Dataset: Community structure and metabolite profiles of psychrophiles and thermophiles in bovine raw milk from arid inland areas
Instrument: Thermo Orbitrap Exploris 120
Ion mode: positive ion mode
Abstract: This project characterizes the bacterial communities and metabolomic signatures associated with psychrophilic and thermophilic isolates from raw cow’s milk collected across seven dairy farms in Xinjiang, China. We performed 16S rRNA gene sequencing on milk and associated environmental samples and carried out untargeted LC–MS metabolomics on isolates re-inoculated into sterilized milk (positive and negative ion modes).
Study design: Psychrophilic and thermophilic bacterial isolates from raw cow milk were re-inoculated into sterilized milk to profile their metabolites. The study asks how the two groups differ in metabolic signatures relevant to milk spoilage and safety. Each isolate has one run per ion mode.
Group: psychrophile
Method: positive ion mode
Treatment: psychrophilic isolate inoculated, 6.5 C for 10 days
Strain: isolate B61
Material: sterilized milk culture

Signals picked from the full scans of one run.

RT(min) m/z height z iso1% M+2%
6.45 363.3740 2.7e5 - - -
6.45 407.3470 1.7e5 - - -
6.45 475.3459 1.5e5 - - -
6.45 546.4887 1.0e5 - - -
6.45 468.3120 1.0e5 - - -
6.45 319.2446 8.9e4 - - -
6.45 411.3230 8.9e4 - - -
6.45 181.1590 7.0e4 - - -
6.45 319.2254 1.4e5 - - -
6.45 523.4729 1.1e5 - - -
6.45 342.2999 1.1e5 - - -
6.45 748.6207 9.9e4 - - -
6.45 687.4981 9.1e4 - - -
6.45 889.6901 8.9e4 - - -
6.45 189.0807 8.7e4 - - -
6.45 610.1529 7.1e4 - - -
6.45 356.3524 6.8e4 - - -
6.45 446.3300 6.8e4 - - -
6.45 131.9744 5.6e4 - - -
6.46 296.2585 3.1e5 - - -
6.46 297.2430 1.9e5 - - -
6.46 686.4783 9.3e4 - - -
6.46 186.9811 7.1e4 - - -
6.46 177.1275 6.5e4 - - -
6.46 707.4604 6.0e4 - - -
6.46 341.3172 5.7e4 - - -
6.46 125.1326 5.6e4 - - -
6.46 736.5435 5.5e4 - - -
6.46 226.9516 5.4e4 - - -
6.46 318.2411 3.5e5 - - -
6.46 325.3218 2.3e5 - - -
6.46 398.8425 2.2e5 1 38 -
6.46 217.1476 2.0e5 - - -
6.46 651.4815 1.8e5 - - -
6.46 182.9621 1.6e5 - - -
6.46 770.5675 1.1e5 - - -
6.46 364.2046 1.0e5 - - -
6.46 533.3601 1.0e5 - - -
6.46 539.1651 8.6e4 - - -
6.46 385.3481 8.4e4 - - -
6.46 684.1660 7.2e4 - - -
6.46 219.1747 6.8e4 - - -
6.46 223.1696 6.1e4 - - -
6.46 313.2375 6.0e4 - - -
6.47 235.2060 2.1e5 - - -
6.47 797.3226 1.8e5 1 61 -
6.47 295.1731 9.5e4 - - -
6.47 231.1243 8.3e4 - - -
6.47 708.5525 7.8e4 - - -
6.47 378.3235 7.2e4 - - -
6.47 229.1996 5.8e4 - - -
6.47 811.6037 1.3e5 - - -
6.47 101.7465 6.5e4 - - -
6.47 625.3362 5.6e4 - - -
6.48 792.3672 1.2e5 - - -
6.48 369.2629 9.9e4 - - -
6.48 658.5106 8.4e4 - - -
6.48 310.3110 6.3e4 - - -
6.48 878.7011 1.0e5 - - -
6.48 428.2540 6.2e4 - - -
6.49 408.4206 3.1e5 1 41 -
6.49 368.2588 2.1e5 - - -
6.49 197.1176 8.2e4 - - -
6.49 772.5847 7.6e4 - - -
6.49 649.4804 6.6e4 - - -
6.49 341.3052 6.2e4 - - -
6.49 309.2062 2.3e5 - - -
6.49 455.1608 1.6e5 - - -
6.49 450.2049 1.5e5 - - -
6.49 338.3849 1.1e5 - - -
6.49 504.3248 8.9e4 - - -
6.49 708.3977 7.5e4 - - -
6.49 263.2371 7.3e4 - - -
6.50 339.2326 3.3e5 1 32 -
6.50 433.1782 3.1e5 - - -
6.50 334.3113 1.2e5 - - -
6.50 667.5107 1.1e5 - - -
6.50 214.2169 1.0e5 - - -
6.50 435.1756 9.0e4 - - -
6.50 272.2949 8.1e4 - - -
6.50 354.3374 6.2e4 - - -
6.50 654.6394 6.1e4 - - -
6.50 211.1696 5.7e4 - - -
6.50 478.2363 2.0e5 - - -
6.50 238.1627 1.1e5 - - -
6.50 316.2488 8.9e4 - - -
6.50 280.0968 8.2e4 - - -
6.50 603.5338 6.5e4 - - -
6.50 244.1910 6.0e4 - - -
6.51 326.2121 2.5e5 - - -
6.51 333.1471 1.3e5 - - -
6.51 338.2313 1.1e5 - - -
6.51 914.7809 8.4e4 - - -
6.51 344.3159 8.3e4 - - -
6.51 230.2482 8.0e4 - - -
6.51 817.6516 7.7e4 - - -
6.51 736.5434 7.3e4 - - -
6.51 311.1649 4.6e5 1 24 -
6.51 394.3295 1.6e5 - - -
6.51 442.4261 1.3e5 - - -
